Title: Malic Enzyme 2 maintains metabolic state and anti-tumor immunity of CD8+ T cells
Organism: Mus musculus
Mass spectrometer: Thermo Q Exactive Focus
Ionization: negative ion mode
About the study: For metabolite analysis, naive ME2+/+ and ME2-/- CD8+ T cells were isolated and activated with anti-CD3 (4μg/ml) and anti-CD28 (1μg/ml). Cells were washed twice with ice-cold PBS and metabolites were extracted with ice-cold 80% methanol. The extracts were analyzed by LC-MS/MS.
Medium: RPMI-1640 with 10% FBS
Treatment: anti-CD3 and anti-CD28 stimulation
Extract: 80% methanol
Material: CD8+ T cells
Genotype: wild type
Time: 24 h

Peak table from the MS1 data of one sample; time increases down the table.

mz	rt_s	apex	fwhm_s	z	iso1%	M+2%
263.009	558	3.9e5	11	-	-	-
277.025	558	3.2e5	11	-	-	-
115.021	558	2.8e5	14	-	-	-
100.904	558	2.7e5	69	-	-	-
71.014	558	2.5e5	16	-	-	-
190.988	558	2.2e5	16	-	-	-
313.052	558	2.1e5	8	-	-	-
217.012	558	2.0e5	12	-	-	-
117.056	558	1.8e5	28	-	-	-
185.119	558	1.7e5	23	-	-	-
130.088	559	7.1e5	6	-	-	-
289.102	559	2.8e5	10	-	-	-
171.015	559	2.2e5	15	-	-	-
129.005	559	1.9e5	29	-	-	-
286.970	559	1.7e5	12	-	-	-
441.031	559	1.2e5	8	-	-	-
189.976	559	4.3e5	49	-	-	-
241.031	559	2.4e5	13	-	-	-
373.085	559	1.9e5	10	-	-	-
200.024	559	1.6e5	8	-	-	-
300.986	560	2.1e5	16	-	-	-
205.003	560	1.4e5	16	-	-	-
229.135	561	6.7e5	10	1	16	-
129.056	561	4.2e5	77	-	-	-
88.041	561	3.6e5	20	-	-	-
189.041	561	2.3e5	13	-	-	-
217.021	561	1.9e5	16	-	-	-
130.051	561	1.6e5	12	-	-	-
183.005	561	1.4e5	46	-	-	-
201.026	562	2.1e6	4	-	-	-
146.962	562	6.7e5	10	-	-	-
247.014	562	3.8e5	16	-	-	-
530.111	562	3.0e5	9	1	30	-
332.946	562	1.5e5	40	-	-	-
190.976	562	1.3e5	43	-	-	-
101.025	563	4.0e5	67	-	-	-
171.028	563	3.8e5	23	-	-	-
270.975	563	3.3e5	14	-	-	-
206.981	563	2.9e5	11	-	-	-
346.962	563	1.4e5	12	-	-	-
188.011	564	3.5e5	16	1	17	-
183.016	564	1.7e5	10	-	-	-
254.998	564	1.3e5	9	-	-	-
146.966	565	1.5e6	19	-	-	-
115.040	565	8.8e5	16	-	-	-
284.991	565	4.8e5	11	-	-	-
240.049	565	2.5e5	8	-	-	-
360.977	565	2.5e5	10	-	-	-
269.013	565	1.3e5	12	-	-	-
352.979	565	1.3e5	9	-	-	-
164.072	566	6.2e5	15	-	-	-
202.027	566	5.1e5	15	-	-	-
157.087	566	3.3e5	37	-	-	-
159.015	566	3.0e5	16	-	-	-
102.957	566	2.5e5	10	-	-	-
374.993	566	2.1e5	12	-	-	-
129.976	566	1.7e5	9	-	-	-
222.977	566	1.6e5	16	-	-	-
283.029	566	1.6e5	16	-	-	-
242.980	566	1.5e5	12	-	-	-
264.946	566	1.4e5	15	-	-	-
345.000	566	1.3e5	8	-	-	-
310.968	566	1.3e5	10	-	-	-
171.103	567	5.9e5	104	-	-	-
106.041	567	4.6e5	9	-	-	-
192.959	567	1.7e5	13	-	-	-
171.068	567	1.5e5	11	-	-	-
324.984	568	1.3e5	11	-	-	-
359.016	568	1.2e5	12	-	-	-
143.072	569	2.0e5	96	-	-	-
171.139	570	7.0e5	12	-	-	-
299.007	570	4.5e5	13	-	-	-
203.991	570	4.5e5	7	-	-	-
119.947	570	4.0e5	15	-	-	-
141.924	570	3.0e5	271	-	-	-
204.992	570	1.3e5	18	-	-	-
196.023	570	4.4e5	8	-	-	-
220.996	570	3.4e5	14	-	-	-
112.923	570	2.8e5	151	-	-	-
256.996	570	1.7e5	17	-	-	-
94.925	570	1.5e5	30	-	-	-
143.992	570	1.4e5	11	-	-	-
142.975	570	1.4e5	19	-	-	-
116.973	571	2.4e5	12	-	-	-
92.928	571	2.4e5	22	-	-	-
164.072	572	1.5e6	6	-	-	-
124.008	572	5.6e5	4	-	-	-
286.025	572	3.4e5	10	1	16	-
187.991	572	2.0e5	9	-	-	-
174.993	573	1.3e6	22	1	6	-
134.895	573	5.3e5	4	-	-	-
272.009	573	1.9e5	12	-	-	-
132.982	573	1.8e5	21	-	-	-
212.024	573	1.7e5	7	-	-	-
218.999	573	1.7e5	16	-	-	-
223.029	573	1.3e5	28	-	-	-
287.053	574	6.5e5	7	1	11	-
196.023	574	6.5e5	6	-	-	-
187.098	574	3.1e5	8	-	-	-
137.036	574	1.4e5	15	-	-	-
279.060	575	1.5e6	6	1	12	-
167.021	575	1.5e6	7	1	7	-
213.013	575	1.3e6	10	1	8	-
210.039	575	9.8e5	10	1	9	-
227.961	575	8.7e5	5	-	-	-
102.020	575	5.5e5	13	-	-	-
146.046	575	4.4e5	6	-	-	-
301.042	575	3.7e5	6	-	-	-
111.020	575	3.3e5	12	-	-	-
226.004	575	3.0e5	11	-	-	-
323.024	575	2.7e5	6	-	-	-
74.025	575	2.6e5	12	-	-	-
182.032	575	2.4e5	6	-	-	-
207.976	575	2.2e5	7	-	-	-
211.002	575	1.9e5	6	-	-	-
116.035	575	1.7e5	6	-	-	-
338.999	575	1.5e5	6	-	-	-
295.974	575	1.4e5	6	-	-	-
210.026	575	1.3e5	9	-	-	-
116.929	576	1.2e6	9	-	-	-
121.030	576	1.1e6	11	-	-	-
185.994	576	6.1e5	10	1	15	-
150.017	576	5.6e5	9	-	-	-
136.892	576	4.5e5	6	-	-	-
232.021	576	3.8e5	7	-	-	-
255.982	576	2.9e5	7	-	-	-
135.030	576	2.6e5	8	-	-	-
190.010	576	1.9e5	7	-	-	-
183.993	576	1.7e5	7	-	-	-
135.895	576	1.6e5	8	-	-	-
117.929	576	1.4e5	13	-	-	-
171.139	577	8.2e5	9	-	-	-
194.906	577	4.7e5	14	-	-	-
165.020	577	4.4e5	16	-	-	-
156.913	577	3.7e5	163	-	-	-
275.032	577	3.1e5	14	-	-	-
236.953	577	2.8e5	10	-	-	-
234.995	577	1.4e5	9	-	-	-
91.030	577	1.4e5	12	-	-	-
134.895	578	1.2e6	8	-	-	-
126.905	579	2.8e5	4	-	-	-
115.077	579	1.5e5	17	-	-	-
109.041	579	1.3e5	6	-	-	-
228.932	579	1.3e5	21	-	-	-
204.971	580	1.5e5	22	-	-	-
203.083	581	1.7e6	15	1	11	-
146.966	581	1.3e6	8	-	-	-
112.986	581	1.0e6	24	-	-	-
119.017	581	1.3e6	12	-	-	-
289.102	582	4.9e5	12	1	20	-
355.074	583	1.3e5	8	-	-	-
246.075	584	3.1e5	16	1	15	-
106.041	585	1.3e6	7	-	-	-
229.135	585	9.3e5	10	1	15	-
373.085	585	2.7e5	8	1	21	-
109.041	585	1.8e5	6	-	-	-
146.961	585	1.3e5	5	-	-	-
211.002	586	2.4e5	12	-	-	-
232.059	586	1.6e5	13	-	-	-
147.045	587	5.8e5	16	1	11	-
172.958	587	5.4e5	14	-	-	-
182.032	587	4.4e5	13	-	-	-
206.011	587	4.1e5	21	-	-	-
273.125	587	1.8e5	10	-	-	-
269.965	587	1.7e5	15	-	-	-
164.000	587	1.6e5	16	-	-	-
162.968	587	1.6e5	19	-	-	-
114.921	587	1.6e5	34	-	-	-
329.095	587	1.3e5	9	-	-	-
121.030	588	9.2e5	34	-	-	-
271.004	588	7.5e5	11	-	-	-
79.957	588	2.9e5	15	-	-	-
139.026	588	2.0e5	6	-	-	-
325.185	588	1.8e5	59	-	-	-
125.007	588	1.4e5	14	-	-	-
208.985	589	8.1e5	16	-	-	-
191.995	589	2.2e5	15	-	-	-
183.963	589	1.4e5	15	-	-	-
376.969	589	1.3e5	11	-	-	-
284.268	590	8.4e5	313	-	-	-
172.958	590	6.1e5	4	-	-	-
181.966	590	4.4e5	15	-	-	-
155.002	590	3.8e5	63	-	-	-
281.997	590	1.5e5	19	-	-	-
119.017	591	1.6e6	20	-	-	-
162.968	592	1.5e5	5	-	-	-
127.002	592	2.0e6	9	-	-	-
146.966	592	1.4e6	10	-	-	-
242.079	592	1.4e5	16	-	-	-
114.936	593	2.1e6	10	-	-	-
213.013	594	1.6e6	4	-	-	-
339.201	595	1.4e5	58	-	-	-
106.041	596	9.8e5	4	-	-	-
109.041	596	1.8e5	5	-	-	-
297.014	597	2.5e5	14	-	-	-
227.961	597	1.9e5	7	-	-	-
302.001	597	1.3e5	10	-	-	-
210.039	598	1.8e6	10	1	10	-
275.032	598	1.2e6	10	1	8	5
150.018	598	7.3e5	13	-	-	-
323.024	598	3.3e5	11	-	-	-
426.058	598	3.1e5	8	-	-	-
250.145	598	1.9e5	84	-	-	-
234.995	598	1.6e5	13	-	-	-
162.983	598	1.6e5	146	-	-	-
577.083	598	1.3e5	7	-	-	-
359.001	598	1.3e5	10	-	-	-
166.984	598	1.3e5	16	-	-	-
171.139	599	9.3e5	38	-	-	-
196.023	599	7.0e5	9	1	8	-
430.085	599	4.5e5	6	-	-	-
128.039	599	2.8e5	7	1	17	-
308.099	599	2.5e5	9	1	17	-
226.004	599	2.3e5	11	-	-	-
295.034	599	2.0e5	6	-	-	-
128.015	599	1.5e5	9	-	-	-
158.911	599	1.3e5	44	-	-	-
164.072	600	1.5e6	11	-	-	-
286.025	600	3.9e5	9	-	-	-
187.991	600	2.9e5	12	-	-	-
128.038	600	2.8e5	8	-	-	-
179.038	600	2.0e5	45	-	-	-
452.067	600	2.0e5	8	-	-	-
207.976	600	1.9e5	13	-	-	-
128.056	600	1.7e5	7	-	-	-
272.009	600	1.4e5	11	-	-	-
146.961	600	1.3e5	21	-	-	-
185.994	601	8.1e5	11	-	-	-
73.030	601	6.4e5	37	-	-	-
236.079	601	3.5e5	10	-	-	-
128.016	601	1.5e5	8	-	-	-
292.042	601	1.3e5	9	-	-	-
301.042	602	4.9e5	9	1	16	-
243.063	602	2.7e5	16	-	-	-
190.010	602	2.1e5	13	-	-	-
146.046	603	4.8e5	8	-	-	-
281.112	603	3.4e5	10	1	14	-
255.982	603	2.6e5	13	-	-	-
232.021	603	4.6e5	12	-	-	-
112.986	604	8.8e5	6	-	-	-
111.020	604	6.1e5	8	-	-	-
200.174	604	2.0e5	69	-	-	-
198.075	605	3.4e5	21	-	-	-
109.041	605	2.5e5	8	-	-	-
91.030	605	2.2e5	6	-	-	-
82.030	605	1.3e5	8	-	-	-
287.053	606	1.4e6	6	1	15	-
170.080	606	1.8e5	15	-	-	-
95.980	606	1.6e5	38	-	-	-
283.165	606	1.4e5	13	-	-	-
101.061	606	1.3e5	75	-	-	-
119.017	607	1.7e6	6	1	4	-
76.970	607	7.3e5	29	-	-	-
201.021	607	2.0e5	33	-	-	-
187.098	607	1.8e5	8	-	-	-
269.965	607	1.3e5	16	-	-	-
176.984	608	5.2e5	18	-	-	-
182.989	608	2.5e5	256	-	-	-
204.971	608	1.8e5	29	-	-	-
134.973	608	1.5e5	15	-	-	-
180.927	608	1.3e5	16	-	-	-
127.002	609	1.8e6	6	-	-	-
138.020	609	4.2e5	210	-	-	-
279.233	609	4.0e5	235	-	-	-
242.177	609	1.9e5	66	-	-	-
228.932	609	1.8e5	16	-	-	-
158.911	611	1.4e5	10	-	-	-
311.169	611	1.3e5	78	-	-	-
119.947	612	3.2e5	47	-	-	-
151.061	612	3.1e5	26	-	-	-
127.002	613	1.7e6	5	-	-	-
146.966	613	1.6e6	11	-	-	-
172.958	613	7.4e5	15	-	-	-
196.995	613	4.0e5	42	-	-	-
106.041	616	1.1e6	5	-	-	-
154.948	616	2.9e5	41	-	-	-
109.041	616	1.7e5	5	-	-	-
176.984	617	4.3e5	26	-	-	-
127.002	618	1.8e6	5	-	-	-
121.030	618	9.4e5	7	-	-	-
205.160	618	4.0e5	68	-	-	-
254.962	619	1.3e5	26	-	-	-
115.077	620	2.0e5	75	-	-	-
202.988	622	1.5e6	6	-	-	-
119.017	622	1.4e6	13	-	-	-
116.935	622	1.2e6	14	-	-	-
127.002	623	2.0e6	5	-	-	-
146.966	623	1.5e6	12	-	-	-
181.072	623	1.5e5	12	-	-	-
156.991	623	4.2e5	66	-	-	-
114.937	625	2.1e6	9	-	-	-
73.030	627	6.8e5	22	1	5	-
106.041	628	8.5e5	4	-	-	-
112.986	629	8.7e5	22	-	-	-
174.993	630	1.1e6	6	-	-	-
116.935	631	9.3e5	40	-	-	-
198.075	631	4.4e5	13	-	-	-
188.046	631	2.8e5	13	-	-	-
181.072	631	2.3e5	8	-	-	-
127.002	632	2.1e6	10	-	-	-
212.091	632	1.3e6	14	1	12	-
73.030	632	6.1e5	25	-	-	-
288.077	633	4.0e5	15	1	14	-
215.065	633	2.9e5	37	-	-	-
283.165	633	2.2e5	8	-	-	-
83.025	634	1.2e6	11	-	-	-
91.030	634	3.4e5	6	-	-	-
132.057	634	3.0e5	6	-	-	-
109.041	634	2.9e5	4	-	-	-
181.072	634	2.2e5	4	-	-	-
107.037	634	1.6e5	6	-	-	-
124.052	634	1.5e5	6	-	-	-
92.026	634	1.3e5	6	-	-	-
119.017	635	1.1e6	7	-	-	-
215.033	637	1.4e6	16	-	-	-
126.905	638	3.3e5	4	-	-	-
181.072	638	2.6e5	4	-	-	-
179.038	638	1.5e5	7	-	-	-
143.108	641	4.7e5	314	-	-	-
174.993	642	1.5e6	11	-	-	-
121.030	642	9.4e5	10	-	-	-
106.041	643	1.3e6	5	-	-	-
109.041	643	2.6e5	5	-	-	-
132.057	643	1.8e5	4	-	-	-
112.986	644	1.0e6	31	-	-	-
291.008	644	1.3e5	17	-	-	-
146.966	645	1.4e6	20	-	-	-
187.010	645	9.0e5	18	-	-	-
213.186	645	2.8e5	307	-	-	-
192.959	645	2.0e5	26	-	-	-
216.997	645	1.8e5	19	-	-	-
114.936	646	1.9e6	6	-	-	-
236.993	646	4.9e5	85	-	-	-
129.976	646	1.7e5	15	-	-	-
203.023	647	1.1e6	67	1	9	-
121.030	647	9.6e5	9	-	-	-
202.029	647	4.2e5	71	-	-	-
284.991	647	3.6e5	20	-	-	-
188.972	647	3.5e5	25	-	-	-
217.011	647	2.6e5	8	-	-	-
209.005	647	1.3e5	20	-	-	-
179.056	648	1.5e6	28	-	-	-
374.993	648	4.9e5	13	-	-	-
366.994	648	1.8e5	11	-	-	-
381.010	649	3.1e5	14	-	-	-
359.016	649	2.7e5	11	1	22	-
305.024	649	2.2e5	23	-	-	-
279.922	649	1.9e5	4	-	-	-
219.978	649	1.3e5	11	-	-	-
299.007	650	1.3e6	64	-	-	-
220.996	650	6.7e5	65	-	-	-
106.041	650	5.0e5	5	-	-	-
360.978	650	1.6e5	11	-	-	-
188.011	650	1.6e5	22	-	-	-
332.982	650	1.3e5	11	-	-	-
115.040	651	6.3e5	41	-	-	-
283.029	651	3.9e5	67	-	-	-
159.015	651	1.8e5	78	-	-	-
189.008	651	1.4e5	22	-	-	-
174.993	652	1.8e6	23	-	-	-
148.044	652	6.5e5	10	-	-	-
126.003	652	3.5e5	14	-	-	-
230.047	652	2.1e5	17	-	-	-
141.021	652	1.7e5	16	-	-	-
94.981	653	1.4e6	26	-	-	-
119.017	653	1.0e6	39	-	-	-
171.139	653	9.1e5	37	-	-	-
252.970	653	1.6e5	69	-	-	-
126.905	654	4.3e5	4	-	-	-
271.005	654	2.9e5	6	-	-	-
367.106	655	2.2e5	6	-	-	-
121.030	656	1.0e6	9	-	-	-
106.041	657	4.1e5	5	-	-	-
232.966	657	1.8e5	45	-	-	-
179.038	657	1.6e5	51	-	-	-
146.966	658	8.2e5	8	-	-	-
181.072	660	3.5e5	27	1	9	-
130.088	661	8.4e5	5	-	-	-
75.009	662	4.5e5	47	-	-	-
141.021	662	1.3e5	13	-	-	-
114.936	663	1.7e6	10	-	-	-
146.966	663	1.0e6	7	-	-	-
179.056	664	1.3e6	8	-	-	-
171.139	664	9.2e5	10	-	-	-
322.968	664	1.8e5	38	-	-	-
201.021	664	1.3e5	25	-	-	-
156.991	665	5.5e5	82	-	-	-
216.997	667	2.1e5	25	-	-	-
187.010	668	7.2e5	20	-	-	-
106.041	668	6.0e5	5	-	-	-
116.973	668	2.4e5	77	-	-	-
338.999	669	2.4e5	44	-	-	-
324.984	669	1.3e5	29	-	-	-
256.996	670	3.0e5	71	-	-	-
328.985	670	1.3e5	37	-	-	-
146.966	671	9.8e5	12	-	-	-
112.986	672	8.8e5	36	-	-	-
116.935	672	7.8e5	9	-	-	-
211.002	672	1.6e5	8	-	-	-
463.013	672	1.3e5	34	-	-	-
